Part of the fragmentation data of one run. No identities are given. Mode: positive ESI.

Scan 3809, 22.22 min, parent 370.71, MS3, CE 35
m/z (Th):
337.073 342.152 327.794 364.923 323.556 345.870 355.526
Relative:
100 49 22 9 5 5 4

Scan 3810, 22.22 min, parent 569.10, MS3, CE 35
m/z (Th):
560.207 330.312 244.182 495.992 447.482 560.896 547.396 487.098 552.188 546.447
Relative:
100 71 65 51 39 26 21 15 13 11

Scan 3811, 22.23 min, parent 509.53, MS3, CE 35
m/z (Th):
244.183 500.529 436.511 501.439 422.403 227.048 458.543 492.592 357.404 210.847
Relative:
100 59 52 51 22 19 18 18 14 11

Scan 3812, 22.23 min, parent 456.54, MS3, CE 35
m/z (Th):
447.561 387.858 448.363 438.728
Relative:
100 13 9 8

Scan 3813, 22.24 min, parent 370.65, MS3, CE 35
m/z (Th):
337.078 342.566 362.939 327.933 364.545 346.387 355.663 345.693
Relative:
100 40 25 15 9 7 6 5

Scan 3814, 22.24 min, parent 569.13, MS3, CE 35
m/z (Th):
560.275 244.141 330.306 495.948 561.030 447.512 496.578 547.327 551.330 458.370
Relative:
100 65 63 45 28 24 22 19 14 13

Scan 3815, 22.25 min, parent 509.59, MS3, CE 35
m/z (Th):
501.094 244.091 436.643 486.890 458.286 500.292 339.335 227.095 422.528 245.208
Relative:
100 72 44 30 25 24 21 14 13 12

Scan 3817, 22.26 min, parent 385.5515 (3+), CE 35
m/z (Th):
456.505 505.031 370.637 336.995 509.558 447.579 374.186 327.803 496.088 513.905
Relative:
100 51 50 40 28 23 19 15 14 14

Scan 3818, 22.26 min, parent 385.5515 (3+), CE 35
m/z (Th):
456.562 370.729 505.008 337.070 509.616 447.578 373.979 514.106 513.300 327.751
Relative:
100 61 49 45 24 19 19 17 15 14

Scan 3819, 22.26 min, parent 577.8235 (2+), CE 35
m/z (Th):
569.145 509.573 911.576 893.663 244.157 920.573 912.700 894.745 505.164
Relative:
100 27 12 9 8 6 6 5 5

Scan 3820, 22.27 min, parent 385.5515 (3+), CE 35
m/z (Th):
456.566 370.725 505.085 337.155 374.134 509.591 379.922 447.632 569.616 457.525
Relative:
100 60 53 42 24 22 19 17 15 14

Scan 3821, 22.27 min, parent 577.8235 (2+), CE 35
m/z (Th):
569.127 509.593 911.609 893.589 920.567 244.204 570.068 912.704 894.618 560.355
Relative:
100 26 13 10 10 9 8 7 6 4

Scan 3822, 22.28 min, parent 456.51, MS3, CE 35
m/z (Th):
447.534 388.052 438.861 235.056 448.382
Relative:
100 17 15 5 5

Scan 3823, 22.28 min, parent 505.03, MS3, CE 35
m/z (Th):
496.153 436.472 481.927 491.130 487.171 496.975 419.884 235.065 474.579
Relative:
100 44 14 11 9 5 5 4 4

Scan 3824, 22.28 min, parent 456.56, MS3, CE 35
m/z (Th):
447.350 448.027 388.006 438.972 379.467 235.290 438.274
Relative:
100 76 39 9 6 5 5

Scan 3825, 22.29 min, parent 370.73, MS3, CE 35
m/z (Th):
337.123 342.761 342.015 327.731 364.914 337.806 355.811 362.555 333.076 349.424
Relative:
100 20 18 17 16 16 9 7 7 6

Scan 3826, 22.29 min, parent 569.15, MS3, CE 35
m/z (Th):
560.472 244.141 496.104 330.290 447.556 458.397 547.552 546.750 551.694 436.511
Relative:
100 97 67 60 24 21 18 17 14 10

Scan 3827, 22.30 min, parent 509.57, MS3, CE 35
m/z (Th):
244.144 500.658 436.360 404.373 501.508 465.862 458.382 211.137 244.963 461.337
Relative:
100 90 61 54 51 29 29 18 16 14

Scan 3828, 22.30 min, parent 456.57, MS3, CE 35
m/z (Th):
447.520 387.924 438.681 448.504
Relative:
100 15 11 10

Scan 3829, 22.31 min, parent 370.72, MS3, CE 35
m/z (Th):
337.124 342.357 364.833 343.015 362.744 331.182 327.581 328.352 349.914 355.655
Relative:
100 28 14 14 12 8 5 5 4 4

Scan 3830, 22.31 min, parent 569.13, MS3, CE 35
m/z (Th):
560.341 244.204 496.068 330.336 447.553 560.969 547.554 542.345 458.417 245.179
Relative:
100 77 68 63 37 37 28 15 14 13

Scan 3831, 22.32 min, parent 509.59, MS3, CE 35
m/z (Th):
500.827 436.320 244.345 458.237 404.710 461.294 245.184 466.415 501.617 182.998
Relative:
100 86 54 42 19 18 15 15 9 8

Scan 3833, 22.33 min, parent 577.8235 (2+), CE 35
m/z (Th):
569.132 509.570 911.575 920.526 893.599 244.136 560.486 894.648 912.588
Relative:
100 24 14 10 9 7 6 5 5

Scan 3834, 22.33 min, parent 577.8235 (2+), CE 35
m/z (Th):
569.142 509.628 911.571 569.969 893.712 244.206 920.631 912.595 560.330
Relative:
100 30 12 9 8 7 7 5 4

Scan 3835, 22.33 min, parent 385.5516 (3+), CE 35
m/z (Th):
456.565 370.800 505.055 337.101 509.616 513.634 374.087 447.535 379.935 244.144
Relative:
100 55 50 37 24 20 20 18 17 14

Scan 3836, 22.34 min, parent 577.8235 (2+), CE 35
m/z (Th):
569.148 509.641 570.081 911.681 893.596 920.709 244.177 912.612 510.685
Relative:
100 29 17 10 8 7 7 6 5

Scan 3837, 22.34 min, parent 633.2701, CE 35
m/z (Th):
487.179 469.123 615.223 356.084 451.133 597.331 374.102 441.089 423.236 459.201
Relative:
100 73 66 21 19 16 15 15 13 11

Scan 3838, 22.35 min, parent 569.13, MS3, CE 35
m/z (Th):
560.343 244.177 496.072 330.277 547.383 560.994 447.453 551.557 331.259 438.695
Relative:
100 77 64 48 30 25 18 18 14 12

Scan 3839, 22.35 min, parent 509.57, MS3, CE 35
m/z (Th):
500.676 244.156 436.381 458.556 460.986 404.352 477.612 339.214 252.274 398.275
Relative:
100 53 40 37 15 11 8 7 5 5

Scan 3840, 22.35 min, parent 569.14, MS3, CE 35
m/z (Th):
560.318 244.241 560.963 330.287 496.025 551.695 547.500 496.712 504.783 500.641
Relative:
100 81 63 54 45 23 19 19 17 16

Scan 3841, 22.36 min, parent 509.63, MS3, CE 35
m/z (Th):
500.783 244.209 436.523 501.492 491.993 461.690 245.337 446.014 465.975 473.960
Relative:
100 69 41 22 16 15 12 9 9 9

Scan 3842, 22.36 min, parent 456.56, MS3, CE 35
m/z (Th):
447.592 387.846 448.503 438.794
Relative:
100 14 8 5

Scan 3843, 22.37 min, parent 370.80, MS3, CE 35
m/z (Th):
337.045 342.435 324.907 355.993 346.407 327.672 362.872 337.947 323.339 110.033
Relative:
100 85 11 9 8 8 7 5 5 4

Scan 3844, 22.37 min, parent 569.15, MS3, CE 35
m/z (Th):
560.260 244.213 330.236 495.998 447.413 560.944 547.525 487.417 458.334 496.826
Relative:
100 72 49 38 30 29 17 15 14 13

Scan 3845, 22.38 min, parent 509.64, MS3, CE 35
m/z (Th):
244.035 436.513 500.857 501.473 339.364 404.358 461.468 422.354 387.992 486.773
Relative:
100 92 86 27 21 20 17 17 17 16

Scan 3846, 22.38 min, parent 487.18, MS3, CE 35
m/z (Th):
469.121 451.017 243.047 423.274 356.160 441.109 459.223 374.170 227.047
Relative:
100 28 24 15 8 8 7 6 4

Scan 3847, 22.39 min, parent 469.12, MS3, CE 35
m/z (Th):
451.116 423.163 243.176 440.974 356.307 392.895
Relative:
100 66 46 31 16 4

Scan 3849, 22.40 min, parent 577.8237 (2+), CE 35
m/z (Th):
569.139 509.609 570.010 911.563 920.598 893.609 244.103 912.598 894.616
Relative:
100 25 12 10 7 7 7 6 5

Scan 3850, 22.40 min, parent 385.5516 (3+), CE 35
m/z (Th):
456.604 337.163 379.947 370.583 371.190 505.575 509.650 504.888 374.323 513.655
Relative:
100 40 36 34 31 27 26 25 23 23

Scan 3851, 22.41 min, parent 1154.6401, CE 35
m/z (Th):
1136.694 893.688 911.572 920.533 807.670 1017.599 677.535 679.417 1119.642
Relative:
100 13 12 11 8 6 5 5 4

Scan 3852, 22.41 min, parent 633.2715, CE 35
m/z (Th):
487.206 469.196 615.245 451.196 374.174 441.170 423.115 356.167 597.214 459.222
Relative:
100 78 64 24 18 15 12 10 10 9

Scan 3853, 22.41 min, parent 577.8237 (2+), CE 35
m/z (Th):
569.419 570.099 509.873 912.593 894.700 921.554 244.235 510.544 911.703 560.794
Relative:
100 46 27 16 10 9 8 7 4 4

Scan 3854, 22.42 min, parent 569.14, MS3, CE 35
m/z (Th):
560.252 244.211 330.235 495.926 561.125 447.346 496.619 551.598 487.731 458.450
Relative:
100 94 56 26 21 20 20 14 11 9

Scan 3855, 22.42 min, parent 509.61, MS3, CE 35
m/z (Th):
244.092 500.732 436.405 458.701 501.704 460.686 339.241 210.969 245.266 459.716
Relative:
100 91 51 18 18 17 10 9 9 7

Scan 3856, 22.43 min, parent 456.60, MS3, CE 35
m/z (Th):
447.589 448.542 388.043 439.448
Relative:
100 15 14 4

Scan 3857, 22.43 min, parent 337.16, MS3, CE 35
m/z (Th):
327.760 328.409 322.207
Relative:
100 6 5

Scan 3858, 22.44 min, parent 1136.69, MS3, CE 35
m/z (Th):
807.509 893.657 564.388 547.440 1119.639 1118.837 679.411 436.332 790.347 546.440
Relative:
100 53 35 34 29 24 14 11 11 11

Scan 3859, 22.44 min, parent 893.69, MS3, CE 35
m/z (Th):
547.420 564.455 436.355 546.419 875.562 876.581 529.287 330.369 453.401 628.329
Relative:
100 94 35 33 30 26 25 21 13 13

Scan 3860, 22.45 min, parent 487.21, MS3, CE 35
m/z (Th):
469.190 451.050 243.142 423.287 459.253 356.146 373.999 245.045 357.988
Relative:
100 34 16 16 10 8 7 7 4

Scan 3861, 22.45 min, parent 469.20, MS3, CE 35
m/z (Th):
451.090 423.214 441.129 243.211 356.223 225.188
Relative:
100 65 32 31 8 5

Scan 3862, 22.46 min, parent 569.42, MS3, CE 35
m/z (Th):
560.867 496.419 244.135 330.219 331.349 245.122 447.664 500.899 552.371 546.594
Relative:
100 42 39 36 15 15 10 10 10 9

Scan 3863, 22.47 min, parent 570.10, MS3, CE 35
m/z (Th):
560.816 496.348 244.103 330.248 561.599 331.386 447.842 501.263 497.101 245.219
Relative:
100 48 37 25 19 15 14 12 12 9

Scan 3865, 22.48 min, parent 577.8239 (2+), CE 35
m/z (Th):
568.975 569.599 509.642 911.643 893.639 920.611 244.108 912.657 921.645 560.614
Relative:
100 80 40 20 12 11 10 9 7 6

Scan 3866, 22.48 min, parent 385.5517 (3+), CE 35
m/z (Th):
456.626 370.854 505.154 379.924 337.138 509.653 513.641 374.094 447.736 244.140
Relative:
100 56 42 35 34 27 23 20 20 15

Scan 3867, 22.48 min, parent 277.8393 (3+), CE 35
m/z (Th):
316.354 272.042 200.945 173.036
Relative:
100 17 12 11

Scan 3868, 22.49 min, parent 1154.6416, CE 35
m/z (Th):
1136.705 893.688 911.615 920.618 807.630 1017.606 679.449 1119.698
Relative:
100 16 13 10 9 7 4 4

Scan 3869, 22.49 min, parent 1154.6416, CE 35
m/z (Th):
1136.700 1137.722 893.588 911.577 920.571 807.505 1017.588 894.618 921.658 677.557
Relative:
100 67 17 15 12 10 8 6 6 6

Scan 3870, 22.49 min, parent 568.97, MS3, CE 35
m/z (Th):
560.266 244.219 330.357 495.915 547.498 447.381 561.003 546.495 487.355 496.537
Relative:
100 80 45 34 22 17 16 15 13 13

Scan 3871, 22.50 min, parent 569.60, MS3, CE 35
m/z (Th):
560.456 496.103 244.164 330.305 547.485 447.279 497.038 447.982 546.120 551.674
Relative:
100 64 57 53 28 17 13 10 9 9

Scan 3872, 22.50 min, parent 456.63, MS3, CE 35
m/z (Th):
447.590 387.938 448.395 439.022
Relative:
100 17 11 9

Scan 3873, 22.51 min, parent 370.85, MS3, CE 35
m/z (Th):
337.096 342.590 327.671 345.861 365.011 362.978
Relative:
100 53 12 11 6 5

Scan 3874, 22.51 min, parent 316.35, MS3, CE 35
m/z (Th):
307.715 298.521 294.195 258.085 241.197 308.415 294.828 129.081 147.078 226.165
Relative:
100 60 38 17 12 12 10 8 8 8

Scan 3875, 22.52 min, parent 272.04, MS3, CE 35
m/z (Th):
260.265 266.213 240.196 237.168 198.283 261.443 263.281 246.431 85.232 83.986
Relative:
100 60 12 11 7 5 5 5 4 4

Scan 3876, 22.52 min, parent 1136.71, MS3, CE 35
m/z (Th):
807.487 893.575 564.443 547.516 1119.692 1118.841 679.424 546.374 790.623 865.638
Relative:
100 40 29 26 24 23 15 10 9 8

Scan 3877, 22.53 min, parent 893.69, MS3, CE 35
m/z (Th):
564.426 547.552 546.650 875.701 876.603 529.432 330.249 436.265 379.507 557.653
Relative:
100 45 33 26 26 15 11 9 8 7

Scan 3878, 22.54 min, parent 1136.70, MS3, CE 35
m/z (Th):
807.546 893.652 1119.730 564.444 1118.676 679.537 547.401 546.477 790.484 1008.663
Relative:
100 50 46 33 24 15 13 13 7 7

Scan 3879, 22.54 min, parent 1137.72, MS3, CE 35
m/z (Th):
808.505 807.465 1119.695 894.769 564.330 1120.733 547.469 679.320 893.660 790.330
Relative:
100 99 72 55 35 34 31 31 30 28

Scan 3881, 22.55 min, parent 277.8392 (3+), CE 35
m/z (Th):
316.349 271.956 201.037 173.014
Relative:
100 15 12 10

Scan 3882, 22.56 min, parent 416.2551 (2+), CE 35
m/z (Th):
631.523 407.674 685.536 614.506 173.092 632.506 686.513 613.525 703.536 399.040
Relative:
100 60 39 36 32 29 25 20 18 16

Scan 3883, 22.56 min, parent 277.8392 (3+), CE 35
m/z (Th):
316.396 272.016 200.954 173.043
Relative:
100 14 11 9

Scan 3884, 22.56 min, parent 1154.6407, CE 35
m/z (Th):
1136.701 893.597 911.627 920.625 807.577 1017.626 677.578 1137.606 679.420
Relative:
100 16 13 11 8 7 5 5 4

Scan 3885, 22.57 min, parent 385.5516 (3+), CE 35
m/z (Th):
456.600 370.783 505.128 337.141 379.932 513.693 374.200 509.642 447.604 244.207
Relative:
100 73 47 46 37 28 27 26 17 15

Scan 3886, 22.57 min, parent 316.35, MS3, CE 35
m/z (Th):
307.748 298.487 294.386 258.159 289.896 129.005 147.106 226.058 241.094 285.629
Relative:
100 56 32 13 12 11 9 8 6 6

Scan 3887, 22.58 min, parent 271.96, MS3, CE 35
m/z (Th):
260.284 266.247 262.914 237.297 83.884 250.995 85.979 231.628 147.243 190.139
Relative:
100 65 33 25 15 14 12 12 12 9

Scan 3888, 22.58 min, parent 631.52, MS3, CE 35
m/z (Th):
503.468 614.533 613.441 486.543 485.894 504.452 587.508 615.456 459.478
Relative:
100 27 26 24 10 7 6 5 4

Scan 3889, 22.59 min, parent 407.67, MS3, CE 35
m/z (Th):
398.574 399.396 389.620 390.292 173.165 201.063 307.587 226.011 299.303 381.278
Relative:
100 34 31 27 22 13 12 11 9 7

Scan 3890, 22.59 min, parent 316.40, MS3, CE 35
m/z (Th):
307.667 298.523 294.436 258.143 241.169 308.276 129.020 147.043 226.089 289.628
Relative:
100 63 41 20 19 17 15 13 12 11

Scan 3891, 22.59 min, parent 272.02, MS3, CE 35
m/z (Th):
266.165 260.105 262.161 220.615 227.523 129.959 260.902 266.923 147.253 129.175
Relative:
100 77 30 21 11 10 10 9 7 5

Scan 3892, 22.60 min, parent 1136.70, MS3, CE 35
m/z (Th):
807.563 893.567 564.433 1119.815 1118.630 547.394 546.553 679.418 789.470 790.460
Relative:
100 37 32 21 19 17 17 16 10 10

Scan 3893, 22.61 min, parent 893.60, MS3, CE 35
m/z (Th):
564.407 547.606 546.662 436.206 379.352 341.090 330.422 865.335 849.697 876.823
Relative:
100 93 82 38 37 35 28 21 19 17

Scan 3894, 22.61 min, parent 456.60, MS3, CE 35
m/z (Th):
447.552 448.414 388.045 438.728
Relative:
100 17 17 6

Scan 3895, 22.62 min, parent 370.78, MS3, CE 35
m/z (Th):
337.058 342.325 327.893 343.090 364.700 337.734 362.643 323.192 346.265 331.687
Relative:
100 61 21 17 15 14 12 11 11 5

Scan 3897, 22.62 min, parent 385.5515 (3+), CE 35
m/z (Th):
456.522 370.657 505.046 337.021 513.615 447.603 509.555 374.148 244.054 496.088
Relative:
100 52 46 41 23 22 21 20 13 12

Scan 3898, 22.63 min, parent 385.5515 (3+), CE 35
m/z (Th):
456.527 370.756 337.017 504.919 513.642 509.572 374.204 447.499 244.113 505.606
Relative:
100 53 37 32 27 24 22 19 14 14

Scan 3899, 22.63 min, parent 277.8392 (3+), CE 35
m/z (Th):
316.358 200.971 271.948 172.999
Relative:
100 12 12 10

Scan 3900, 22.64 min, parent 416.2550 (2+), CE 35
m/z (Th):
631.488 407.692 685.481 614.555 632.495 173.027 686.548 613.617 316.233 201.014
Relative:
100 60 39 37 27 25 17 16 15 14

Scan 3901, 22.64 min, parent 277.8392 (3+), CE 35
m/z (Th):
316.378 271.969 201.017 173.121
Relative:
100 15 13 10

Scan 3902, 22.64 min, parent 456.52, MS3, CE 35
m/z (Th):
447.535 387.960 439.014 448.485
Relative:
100 18 8 5

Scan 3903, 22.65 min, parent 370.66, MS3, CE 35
m/z (Th):
336.999 342.363 327.784 331.419 355.808 325.057 353.651 323.493
Relative:
100 48 26 14 10 6 5 4

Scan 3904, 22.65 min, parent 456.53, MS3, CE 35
m/z (Th):
447.521 439.017 387.908 448.388 235.102
Relative:
100 15 13 10 4

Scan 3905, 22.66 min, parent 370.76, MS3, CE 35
m/z (Th):
337.043 342.692 327.843 358.931 362.825 355.367 331.474
Relative:
100 43 13 11 9 7 5

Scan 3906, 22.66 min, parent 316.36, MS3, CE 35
m/z (Th):
307.694 298.450 294.281 258.300 308.352 289.670 129.020 241.128 299.254 147.115
Relative:
100 56 41 20 14 12 11 11 10 9

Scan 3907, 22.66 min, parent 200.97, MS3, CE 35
m/z (Th):
173.063 73.058
Relative:
100 7

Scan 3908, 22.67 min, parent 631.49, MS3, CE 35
m/z (Th):
503.453 486.456 614.591 613.458 504.612 485.652 587.662 459.379
Relative:
100 32 30 21 9 6 6 4

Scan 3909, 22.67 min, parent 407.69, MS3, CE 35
m/z (Th):
398.727 390.008 307.436 173.138 399.391 386.212 342.346
Relative:
100 35 17 13 11 6 5

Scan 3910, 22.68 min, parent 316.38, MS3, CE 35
m/z (Th):
307.885 298.549 294.302 289.725 258.242 130.057 129.073 241.137 147.056 226.232
Relative:
100 51 36 18 14 9 9 8 7 6

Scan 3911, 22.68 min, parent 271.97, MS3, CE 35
m/z (Th):
260.257 262.568 252.144 266.137 261.873 256.165 129.282 246.141 263.383 261.242
Relative:
100 30 20 15 13 10 9 8 6 6

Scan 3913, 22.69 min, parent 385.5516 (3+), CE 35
m/z (Th):
456.544 370.690 505.082 337.071 509.575 374.026 447.563 513.288 244.146 496.179
Relative:
100 55 44 34 26 24 23 16 13 12

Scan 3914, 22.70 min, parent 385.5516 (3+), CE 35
m/z (Th):
456.564 505.066 337.027 370.549 374.089 509.626 447.562 514.052 513.337 244.132
Relative:
100 47 41 38 24 24 22 15 15 14

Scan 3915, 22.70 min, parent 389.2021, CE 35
m/z (Th):
371.202 146.964
Relative:
100 14

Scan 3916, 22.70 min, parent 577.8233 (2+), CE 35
m/z (Th):
569.102 509.568 911.595 893.659 244.115 920.656 912.590 560.287
Relative:
100 24 15 11 8 8 5 4

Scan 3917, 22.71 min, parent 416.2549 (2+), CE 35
m/z (Th):
631.504 407.620 685.498 614.485 632.551 173.073 686.529 703.492 398.494 571.457
Relative:
100 67 47 30 27 24 21 20 20 19

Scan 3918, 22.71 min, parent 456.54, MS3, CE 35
m/z (Th):
447.540 387.851 438.674 448.446 442.653 235.127
Relative:
100 14 13 5 5 4

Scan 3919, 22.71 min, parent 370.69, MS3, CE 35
m/z (Th):
337.016 342.660 355.578 327.461 362.625 332.810 364.584 295.010 340.070 358.653
Relative:
100 54 25 17 16 16 8 8 8 5

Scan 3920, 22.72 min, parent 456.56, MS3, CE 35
m/z (Th):
447.530 388.084 448.573 439.523 438.896 235.137
Relative:
100 15 13 5 5 5

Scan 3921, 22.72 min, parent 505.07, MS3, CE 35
m/z (Th):
496.105 436.325 497.046 436.998 491.454
Relative:
100 17 9 9 4

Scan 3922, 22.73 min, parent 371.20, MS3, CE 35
m/z (Th):
146.944 353.168 130.040 354.225 225.066
Relative:
100 44 16 10 8

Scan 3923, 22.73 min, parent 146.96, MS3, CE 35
m/z (Th):
130.025
Relative:
100

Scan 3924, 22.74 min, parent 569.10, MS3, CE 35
m/z (Th):
560.353 244.081 496.053 330.282 561.150 547.373 438.495 482.058 487.477 347.405
Relative:
100 68 58 54 36 23 16 13 12 11

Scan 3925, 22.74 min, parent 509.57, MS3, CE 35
m/z (Th):
244.139 500.598 357.356 458.484 245.428 404.883 465.836 414.680 436.526 492.150
Relative:
100 46 18 13 12 12 11 9 7 7

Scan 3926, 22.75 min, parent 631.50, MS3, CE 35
m/z (Th):
503.393 486.430 613.502 614.414 587.521 459.219 485.448
Relative:
100 29 24 14 6 4 4

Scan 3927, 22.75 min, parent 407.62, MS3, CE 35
m/z (Th):
398.648 389.673 390.383 172.996 200.957 385.373 364.347 377.753 364.984 244.078
Relative:
100 29 20 14 12 9 8 7 6 5

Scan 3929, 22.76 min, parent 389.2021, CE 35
m/z (Th):
371.200 146.945
Relative:
100 12

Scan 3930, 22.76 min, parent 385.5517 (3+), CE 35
m/z (Th):
456.487 370.669 505.043 337.020 447.562 373.989 509.729 513.320 327.768 244.155
Relative:
100 53 50 38 27 25 23 17 16 14

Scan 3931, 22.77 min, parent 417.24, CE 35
m/z (Th):
304.203 400.386 286.223 287.242 269.116 408.475 407.749 157.088 241.141 173.027
Relative:
100 90 43 16 13 11 11 9 8 7

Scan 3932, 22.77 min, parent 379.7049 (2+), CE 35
m/z (Th):
574.353 460.320 185.051 287.685 299.159 157.031 370.866
Relative:
100 31 18 13 12 9 5

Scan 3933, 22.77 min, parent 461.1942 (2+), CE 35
m/z (Th):
412.441 403.318
Relative:
100 6

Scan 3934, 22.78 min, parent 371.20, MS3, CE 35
m/z (Th):
146.942 353.154 130.034 354.189 224.948
Relative:
100 47 14 9 8

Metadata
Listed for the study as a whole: food metagenome, blank sample
Instrument: LTQ-FT (Thermo Fisher Scientific)
Sample: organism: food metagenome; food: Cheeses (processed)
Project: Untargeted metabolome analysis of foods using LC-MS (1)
